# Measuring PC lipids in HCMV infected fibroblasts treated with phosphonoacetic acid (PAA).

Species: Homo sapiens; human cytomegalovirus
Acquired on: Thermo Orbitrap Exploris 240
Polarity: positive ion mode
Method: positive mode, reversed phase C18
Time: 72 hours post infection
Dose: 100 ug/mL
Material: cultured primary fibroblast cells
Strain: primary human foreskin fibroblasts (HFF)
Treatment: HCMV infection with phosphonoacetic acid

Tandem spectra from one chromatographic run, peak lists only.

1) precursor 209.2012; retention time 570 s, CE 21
(209.201, 100);(167.034, 1);(149.023, 4)

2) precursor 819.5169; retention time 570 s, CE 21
(634.583, 91);(384.801, 100);(275.766, 81);(264.332, 72);(247.004, 84);(156.175, 78);(118.076, 79)

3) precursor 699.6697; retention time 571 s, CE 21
(657.602, 47);(380.895, 32);(369.122, 37);(366.903, 31);(240.094, 30);(239.095, 31);(221.084, 49);(86.897, 31);(74.097, 100)

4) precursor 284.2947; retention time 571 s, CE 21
(284.295, 100);(284.056, 1)

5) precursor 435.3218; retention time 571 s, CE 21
(435.326, 100);(389.551, 35);(213.351, 34);(129.317, 33);(102.082, 34);(98.984, 55);(95.352, 34);(93.537, 34);(87.782, 39);(58.698, 37)

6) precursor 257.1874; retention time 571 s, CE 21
(257.187, 100);(200.948, 1);(196.005, 2);(195.012, 4);(146.916, 1);(114.839, 2);(88.076, 2)

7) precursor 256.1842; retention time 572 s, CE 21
(256.184, 100);(194.009, 6);(88.076, 1)

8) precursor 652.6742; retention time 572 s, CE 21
(634.649, 35);(593.596, 12);(565.565, 10);(302.306, 20);(284.295, 26);(203.085, 28);(176.046, 5);(150.834, 6);(129.948, 6);(88.112, 100)

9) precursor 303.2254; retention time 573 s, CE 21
(280.193, 11);(239.925, 11);(169.210, 11);(102.128, 100)

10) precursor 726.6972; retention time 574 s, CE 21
(438.000, 7);(226.852, 6);(102.128, 100);(88.112, 8)

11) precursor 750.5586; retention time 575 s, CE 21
(750.558, 61);(88.112, 100)

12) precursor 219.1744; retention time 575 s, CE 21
(219.174, 100);(180.060, 2)

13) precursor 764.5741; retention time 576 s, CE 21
(764.574, 38);(102.128, 100)

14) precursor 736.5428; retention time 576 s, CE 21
(736.543, 100);(663.452, 12);(607.389, 16);(551.327, 7);(495.265, 3);(118.104, 2)

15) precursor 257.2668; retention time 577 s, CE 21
(257.267, 100);(237.140, 1);(202.067, 1);(196.005, 1);(195.013, 3);(177.124, 1);(162.112, 1);(121.929, 1);(88.076, 1);(71.096, 1)

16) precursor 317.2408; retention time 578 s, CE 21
(164.828, 11);(102.128, 100);(98.990, 12);(68.947, 10)

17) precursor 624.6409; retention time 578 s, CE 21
(624.634, 69);(565.564, 41);(537.535, 9);(513.255, 11);(295.104, 13);(282.279, 8);(221.084, 11);(207.147, 9);(158.964, 10);(88.112, 100)

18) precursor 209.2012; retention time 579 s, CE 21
(209.201, 100);(203.085, 1);(167.034, 1);(149.023, 4)

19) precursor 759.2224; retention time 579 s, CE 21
(759.222, 100);(504.107, 11);(430.089, 9);(416.037, 7);(415.037, 7);(359.028, 10);(300.062, 11);(299.062, 23);(281.051, 10);(184.073, 70)

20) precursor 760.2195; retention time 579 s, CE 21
(760.220, 34);(299.063, 6);(184.073, 100)

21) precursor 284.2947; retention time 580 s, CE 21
(284.295, 100);(284.056, 1)

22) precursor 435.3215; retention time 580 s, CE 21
(435.326, 100);(193.762, 21);(192.622, 22);(177.016, 22);(158.480, 20);(140.022, 22);(96.505, 21);(68.242, 22);(64.227, 25);(51.149, 24)

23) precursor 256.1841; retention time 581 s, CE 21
(256.184, 100);(194.009, 6);(125.107, 1);(88.076, 1)

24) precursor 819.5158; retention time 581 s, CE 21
(697.391, 58);(634.586, 61);(485.097, 56);(429.240, 64);(346.940, 57);(184.074, 100);(159.931, 61);(156.175, 63);(116.849, 61);(95.906, 67)

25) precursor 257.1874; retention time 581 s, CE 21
(257.188, 100);(234.024, 1);(195.013, 4);(112.957, 1)

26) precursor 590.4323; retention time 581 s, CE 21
(590.431, 33);(355.985, 18);(343.842, 16);(233.108, 17);(202.090, 26);(118.146, 16);(102.128, 100)

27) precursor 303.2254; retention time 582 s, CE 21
(102.128, 100);(88.112, 14)

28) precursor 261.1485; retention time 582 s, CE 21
(261.147, 100);(192.026, 72)

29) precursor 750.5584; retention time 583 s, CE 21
(750.558, 54);(88.112, 100)

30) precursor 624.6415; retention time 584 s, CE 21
(574.752, 17);(569.320, 28);(566.571, 35);(513.255, 63);(474.994, 16);(276.253, 17);(221.084, 24);(190.929, 18);(121.950, 16);(88.112, 100)
